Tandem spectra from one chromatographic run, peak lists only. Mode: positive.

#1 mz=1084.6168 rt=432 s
30-100%: m/z 492.311 / 493.315
5-30%: m/z 321.258 / 339.268 / 510.323 / 511.320 / 528.331
0-5%: m/z 340.268 / 494.317 / 529.333

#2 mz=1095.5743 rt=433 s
30-100%: m/z 539.288
5-30%: m/z 239.236 / 313.273 / 540.292 / 541.290
0-5%: m/z 127.039 / 191.000 / 209.012 / 240.240 / 257.246

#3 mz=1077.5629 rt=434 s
30-100%: m/z 539.290
5-30%: m/z 191.001 / 239.237 / 240.238 / 313.273 / 540.292 / 541.296
0-5%: m/z 109.030 / 111.040 / 123.115 / 127.037 / 151.008 / 209.013 / 257.250 / 265.032 / 314.277 / 541.213 / 595.245 / 622.023

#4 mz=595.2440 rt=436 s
30-100%: m/z 264.971 / 282.980 / 300.989 / 595.244
5-30%: m/z 161.013 / 182.995 / 201.008 / 240.968 / 242.987 / 246.961 / 295.195 / 313.206 / 314.208 / 331.213 / 339.290 / 357.018 / 369.231 / 375.025 / 387.241 / 467.200 / 535.228 / 577.241
0-5%: m/z 98.976 / 124.990 / 219.020 / 301.998 / 332.217 / 536.225

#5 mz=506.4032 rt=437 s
30-100%: m/z 104.107 / 506.405
5-30%: m/z 132.101 / 165.090 / 335.257
0-5%: m/z 107.087 / 109.097 / 118.092 / 147.114 / 175.155 / 182.030 / 184.066 / 225.163 / 336.261 / 436.285 / 445.340 / 471.278

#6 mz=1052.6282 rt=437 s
30-100%: m/z 496.339
5-30%: m/z 104.108 / 184.073 / 478.326 / 497.343
0-5%: m/z 353.268 / 498.350 / 579.287

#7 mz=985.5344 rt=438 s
30-100%: m/z 169.027 / 239.238 / 539.292 / 540.286
5-30%: m/z 104.107 / 113.001 / 151.007 / 191.002 / 209.015 / 223.027 / 243.208 / 257.255 / 280.263 / 313.276 / 326.271 / 413.298 / 496.338 / 541.279 / 595.250 / 621.995

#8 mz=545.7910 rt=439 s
30-100%: m/z 184.074
5-30%: m/z 104.107 / 124.998 / 152.055 / 185.082 / 229.923 / 237.112 / 264.963 / 272.954 / 282.978 / 300.993 / 313.270 / 314.280 / 331.213 / 375.038 / 384.286 / 411.968 / 467.201 / 478.321 / 494.004 / 496.339 / 497.342
0-5%: m/z 204.947 / 291.122 / 314.213 / 369.232

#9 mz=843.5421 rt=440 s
30-100%: m/z 239.237 / 313.274
5-30%: m/z 109.101 / 240.239 / 257.248 / 314.275 / 331.284 / 539.289
0-5%: m/z 95.086 / 97.100 / 123.117 / 137.132 / 163.146 / 184.069 / 191.003 / 221.225 / 315.282 / 332.288 / 465.247

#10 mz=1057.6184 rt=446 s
30-100%: m/z 1057.619
5-30%: m/z 155.071 / 268.065 / 299.233 / 353.266 / 406.152 / 409.089 / 502.297 / 539.303 / 595.248 / 601.272 / 610.197 / 733.318 / 1055.475

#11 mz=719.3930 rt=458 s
30-100%: m/z 719.397
5-30%: m/z 469.206 / 491.262 / 492.266
0-5%: m/z 109.101 / 115.038 / 121.102 / 185.043 / 193.123 / 201.078 / 234.191 / 235.130 / 241.065 / 243.087 / 251.126 / 267.091 / 285.104 / 285.169 / 307.228 / 319.234 / 341.199 / 343.224 / 421.297 / 469.281 / 470.212 / 493.261 / 557.353 / 717.375

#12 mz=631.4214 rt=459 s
30-100%: m/z 335.189
5-30%: m/z 317.177 / 336.194 / 353.199 / 354.207
0-5%: m/z 277.210 / 285.099 / 307.224 / 318.173 / 333.154 / 335.113 / 337.202 / 349.148 / 358.197 / 367.157 / 376.216 / 595.406

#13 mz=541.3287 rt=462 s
30-100%: m/z 104.107 / 485.263
5-30%: m/z 146.982 / 161.104 / 184.074 / 339.291 / 475.215 / 486.265 / 504.344 / 539.321 / 539.389
0-5%: m/z 163.015 / 247.237 / 334.960 / 339.222 / 340.289 / 441.234 / 444.344 / 504.274 / 505.356

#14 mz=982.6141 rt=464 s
30-100%: m/z 184.073 / 522.355
5-30%: m/z 104.107 / 504.342 / 523.360 / 524.365
0-5%: m/z 185.075 / 544.333

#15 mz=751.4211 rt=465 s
30-100%: m/z 751.427
5-30%: m/z 121.063 / 184.071 / 491.260 / 501.230
0-5%: m/z 107.087 / 162.022 / 165.089 / 189.163 / 193.131 / 196.127 / 198.965 / 283.160 / 307.228 / 343.220 / 383.110 / 452.361 / 455.320 / 492.251 / 522.352

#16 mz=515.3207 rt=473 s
30-100%: m/z 515.319
5-30%: m/z 367.175 / 497.322
0-5%: m/z 131.087 / 141.091 / 142.121 / 165.899 / 187.145 / 189.009 / 203.053 / 206.917 / 214.931 / 239.135 / 247.096 / 248.941 / 254.971 / 324.254 / 353.260 / 368.188 / 498.335 / 513.355

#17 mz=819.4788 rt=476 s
30-100%: m/z 819.484
5-30%: m/z 419.277 / 420.276 / 491.269 / 817.476
0-5%: m/z 113.060 / 239.088 / 293.063 / 309.243 / 351.215 / 421.276 / 470.729 / 499.287 / 569.297 / 622.035 / 628.676

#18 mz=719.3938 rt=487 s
30-100%: m/z 719.397
5-30%: m/z 441.170 / 519.291
0-5%: m/z 95.089 / 119.086 / 185.991 / 193.118 / 223.098 / 251.120 / 258.138 / 307.232 / 318.209 / 337.203 / 337.267 / 409.269 / 421.227 / 442.176 / 471.261 / 487.221 / 491.257 / 492.263 / 520.294 / 521.293 / 557.335 / 716.104 / 717.365

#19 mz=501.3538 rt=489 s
30-100%: m/z 501.356
5-30%: m/z 335.160 / 499.371
0-5%: m/z 140.005 / 140.085 / 213.162 / 292.115 / 295.195 / 352.718 / 379.147 / 483.368

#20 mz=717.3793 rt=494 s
30-100%: m/z 717.380
5-30%: m/z 249.109 / 467.185 / 491.262 / 492.265
0-5%: m/z 113.058 / 145.049 / 169.029 / 179.043 / 185.043 / 209.133 / 215.182 / 241.199 / 297.157 / 311.248 / 371.159 / 461.203 / 547.254 / 555.344

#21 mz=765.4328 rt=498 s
30-100%: m/z 765.439
5-30%: m/z 491.263 / 492.261 / 663.371 / 763.422
0-5%: m/z 97.030 / 230.076 / 237.101 / 276.188 / 297.169 / 307.237 / 409.344 / 467.203 / 471.244 / 487.210 / 505.379 / 515.233 / 622.028 / 762.400

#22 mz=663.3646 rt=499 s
30-100%: m/z 663.368
5-30%: m/z 307.235 / 313.264 / 413.175 / 491.263
0-5%: m/z 81.071 / 112.075 / 145.104 / 159.110 / 205.090 / 207.141 / 239.231 / 245.131 / 269.180 / 349.236 / 383.112 / 414.191 / 492.223 / 492.271 / 575.314 / 602.008 / 622.030

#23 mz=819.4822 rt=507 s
30-100%: m/z 819.483
5-30%: m/z 142.082 / 293.214 / 417.264 / 519.297 / 541.260 / 542.273 / 816.445 / 817.468

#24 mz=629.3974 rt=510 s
30-100%: m/z 301.141
5-30%: m/z 302.144 / 349.236 / 351.248
0-5%: m/z 122.074 / 123.040 / 135.081 / 193.102 / 221.159 / 245.078 / 303.144 / 305.133 / 353.265 / 361.123 / 491.289 / 627.398

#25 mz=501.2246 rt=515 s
30-100%: m/z 182.972 / 200.984 / 218.997 / 319.194 / 337.205 / 473.193
5-30%: m/z 136.931 / 164.961 / 172.956 / 190.961 / 201.992 / 220.985 / 228.976 / 238.999 / 242.007 / 257.013 / 317.184 / 337.159 / 337.272 / 338.213 / 338.273 / 427.199 / 445.205 / 455.193 / 474.203 / 483.200 / 483.389 / 501.227

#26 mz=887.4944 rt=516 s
30-100%: m/z 887.499
5-30%: m/z 337.274 / 631.259
0-5%: m/z 109.023 / 263.118 / 264.136 / 285.177 / 334.157 / 421.299 / 471.218 / 485.256 / 502.360 / 527.120 / 632.280 / 659.350 / 799.666

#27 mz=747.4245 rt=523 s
30-100%: m/z 747.428
5-30%: m/z 311.257 / 469.206 / 519.295
0-5%: m/z 127.037 / 141.050 / 183.040 / 193.123 / 203.050 / 251.123 / 261.223 / 312.257 / 313.278 / 314.283 / 317.174 / 319.218 / 335.261 / 336.262 / 354.160 / 377.236 / 407.296 / 447.247 / 470.203 / 497.304 / 520.202 / 520.304 / 521.288 / 745.402

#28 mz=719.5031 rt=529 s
30-100%: m/z 351.251 / 391.246
5-30%: m/z 331.225 / 352.253 / 392.249 / 717.385
0-5%: m/z 95.087 / 109.101 / 184.077 / 291.233 / 353.262 / 393.252 / 439.163 / 519.288

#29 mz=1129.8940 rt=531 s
30-100%: m/z 359.295
5-30%: m/z 341.285 / 360.299
0-5%: m/z 149.133 / 163.149 / 177.165 / 191.180 / 195.139 / 209.155 / 223.170 / 237.186 / 245.228 / 249.186 / 263.202 / 323.274 / 342.289 / 361.301

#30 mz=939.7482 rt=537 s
30-100%: m/z 357.232 / 639.489 / 640.492
5-30%: m/z 339.221 / 358.236 / 375.243 / 641.495
0-5%: m/z 340.226

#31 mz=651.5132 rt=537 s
30-100%: m/z 351.252
5-30%: m/z 323.257 / 336.176 / 337.272 / 352.255
0-5%: m/z 338.276 / 353.257

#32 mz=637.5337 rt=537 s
30-100%: m/z 323.257 / 337.273
5-30%: m/z 321.211 / 324.259 / 338.276 / 339.222 / 357.232
0-5%: m/z 339.276 / 340.226 / 358.236 / 375.241

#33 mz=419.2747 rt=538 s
30-100%: m/z 419.278
5-30%: m/z 155.013 / 293.141 / 339.223
0-5%: m/z 102.948 / 136.040 / 169.026 / 183.070 / 227.100 / 309.256 / 357.223 / 359.257 / 360.263 / 417.267

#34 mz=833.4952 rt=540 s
30-100%: m/z 833.506
5-30%: m/z 365.236 / 491.261 / 583.315
0-5%: m/z 85.034 / 121.101 / 171.110 / 275.203 / 313.277 / 345.178 / 418.289 / 419.276 / 437.181 / 437.286 / 438.302 / 467.172 / 480.183 / 492.269 / 534.339 / 535.262 / 663.351 / 664.381 / 831.498

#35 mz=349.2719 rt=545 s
30-100%: m/z 179.145
5-30%: m/z 109.065 / 123.082 / 180.146 / 349.269
0-5%: m/z 109.102 / 135.083 / 147.116 / 165.129 / 331.266

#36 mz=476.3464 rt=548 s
30-100%: m/z 165.092
5-30%: m/z 164.084 / 166.097 / 205.122 / 440.332 / 458.342
0-5%: m/z 137.097 / 149.097 / 177.092 / 203.105 / 271.205 / 441.334 / 459.351

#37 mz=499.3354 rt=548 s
30-100%: m/z 335.255 / 499.342
5-30%: m/z 336.258 / 481.331 / 482.334
0-5%: m/z 93.074 / 98.976 / 107.086 / 163.150 / 181.115 / 185.073 / 185.137 / 187.075 / 189.160 / 229.930 / 244.098 / 252.162 / 317.248 / 333.210 / 337.263 / 351.223 / 359.258 / 415.179 / 456.319 / 480.327 / 483.340 / 497.307 / 497.356

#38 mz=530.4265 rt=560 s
30-100%: m/z 190.131 / 321.210
5-30%: m/z 98.975 / 123.118 / 160.118 / 172.120 / 181.124 / 191.131 / 199.136 / 322.211 / 360.278 / 360.783 / 361.242 / 362.282 / 379.249
0-5%: m/z 95.079 / 109.104 / 166.119 / 169.125 / 178.134 / 190.100 / 257.076 / 303.203 / 323.223 / 343.234 / 351.270 / 361.286 / 380.244

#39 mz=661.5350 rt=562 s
30-100%: m/z 321.240
5-30%: m/z 322.244 / 363.287
0-5%: m/z 355.218

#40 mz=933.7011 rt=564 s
30-100%: m/z 355.215 / 635.455 / 636.459
5-30%: m/z 337.204 / 356.220 / 373.225 / 637.460

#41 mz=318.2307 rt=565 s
30-100%: m/z 95.085 / 107.085 / 109.095 / 110.102 / 111.123 / 119.089 / 122.094 / 123.117 / 133.104 / 141.127 / 165.091 / 181.157 / 199.102 / 200.102 / 201.114 / 207.092 / 219.122 / 231.091 / 245.145 / 245.226 / 253.249 / 261.103 / 263.241 / 291.209
5-30%: m/z 81.071 / 169.159 / 179.086 / 217.113

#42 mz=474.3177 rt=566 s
30-100%: m/z 178.050 / 196.061
5-30%: m/z 134.059 / 160.040 / 179.052 / 197.064
0-5%: m/z 132.044 / 153.042 / 161.043 / 162.055 / 198.063 / 355.214

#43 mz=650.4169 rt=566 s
30-100%: m/z 321.239 / 350.155 / 371.190
5-30%: m/z 149.130 / 215.059 / 229.140 / 271.083 / 273.076 / 285.080 / 309.115 / 313.104 / 322.244 / 324.135 / 332.142 / 334.161 / 340.172 / 351.166 / 352.179 / 353.172 / 354.176 / 355.175 / 355.212 / 369.198 / 370.191 / 372.194 / 373.187 / 374.189 / 650.417

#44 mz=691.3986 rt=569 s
30-100%: m/z 184.073 / 691.405
5-30%: m/z 335.255 / 355.212 / 413.183 / 519.292 / 520.292
0-5%: m/z 109.029 / 109.100 / 123.081 / 165.087 / 177.092 / 185.073 / 261.223 / 271.086 / 321.242 / 336.165 / 339.175 / 353.231 / 373.190 / 375.196 / 391.226 / 391.255 / 392.270 / 393.194 / 393.263 / 395.175 / 395.286

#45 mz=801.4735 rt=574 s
30-100%: m/z 801.476
5-30%: m/z 333.206 / 491.268 / 551.284 / 799.459
0-5%: m/z 184.071 / 209.083 / 220.124 / 235.065 / 297.171 / 307.239 / 341.163 / 355.223 / 374.156 / 485.361 / 487.180 / 491.195 / 492.259 / 494.266 / 519.311 / 530.264 / 549.276 / 552.277

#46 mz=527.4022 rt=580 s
30-100%: m/z 189.122 / 198.127 / 358.263 / 377.237
5-30%: m/z 98.975 / 149.133 / 321.275 / 335.227 / 358.765 / 378.236
0-5%: m/z 95.084 / 109.099 / 116.988 / 119.087 / 121.102 / 125.132 / 134.995 / 135.117 / 163.152 / 168.116 / 199.126 / 205.193 / 210.135 / 322.281 / 359.264 / 359.773 / 377.159

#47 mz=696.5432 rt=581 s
30-100%: m/z 358.263 / 361.271
5-30%: m/z 189.122 / 198.127 / 358.764 / 359.266 / 362.274 / 377.237

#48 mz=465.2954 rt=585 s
30-100%: m/z 165.090 / 339.289
5-30%: m/z 95.085 / 98.984 / 121.103 / 127.017 / 135.119 / 155.010 / 166.095 / 183.045 / 205.124 / 340.292 / 465.301
0-5%: m/z 123.116 / 125.060 / 137.100 / 149.093 / 157.015 / 164.089 / 178.092 / 206.126 / 242.912 / 335.168 / 335.329 / 444.366 / 445.365

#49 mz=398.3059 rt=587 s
30-100%: m/z 121.065
5-30%: m/z 84.962 / 91.051 / 93.072 / 100.067 / 105.072 / 115.961 / 122.068 / 148.964 / 149.964 / 173.009 / 205.032 / 225.123 / 230.020 / 243.933 / 247.932 / 261.218 / 309.955 / 329.197 / 337.205 / 349.987

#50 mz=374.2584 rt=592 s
30-100%: m/z 319.194 / 337.205
5-30%: m/z 95.085 / 109.103 / 112.987 / 121.102 / 131.001 / 147.115 / 149.013 / 167.024 / 223.048 / 263.236 / 320.197 / 321.207 / 338.209 / 339.206 / 355.221 / 360.225
0-5%: m/z 79.052 / 91.051 / 98.975 / 123.113 / 133.101 / 138.100 / 151.148 / 174.984 / 185.051 / 313.175

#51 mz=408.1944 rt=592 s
30-100%: m/z 335.167
5-30%: m/z 121.099 / 175.149 / 255.064 / 333.153 / 334.154 / 336.167 / 351.160
0-5%: m/z 113.978 / 131.987 / 143.003 / 157.099 / 161.128 / 172.988 / 179.052 / 209.132 / 235.009 / 237.076 / 241.036 / 243.068 / 275.065 / 276.076 / 278.089 / 281.104 / 283.103 / 329.126 / 337.211 / 353.177

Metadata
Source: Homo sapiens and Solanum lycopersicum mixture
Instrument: maXis
Study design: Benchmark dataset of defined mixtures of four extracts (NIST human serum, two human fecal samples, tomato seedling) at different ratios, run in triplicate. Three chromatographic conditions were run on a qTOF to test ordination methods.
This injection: serum percent: 0; extract: 70/30 methanol/water, SPE Oasis HLB; material: mixture of human serum (NIST SRM 1950), human fecal extracts and tomato seedling extract
Study: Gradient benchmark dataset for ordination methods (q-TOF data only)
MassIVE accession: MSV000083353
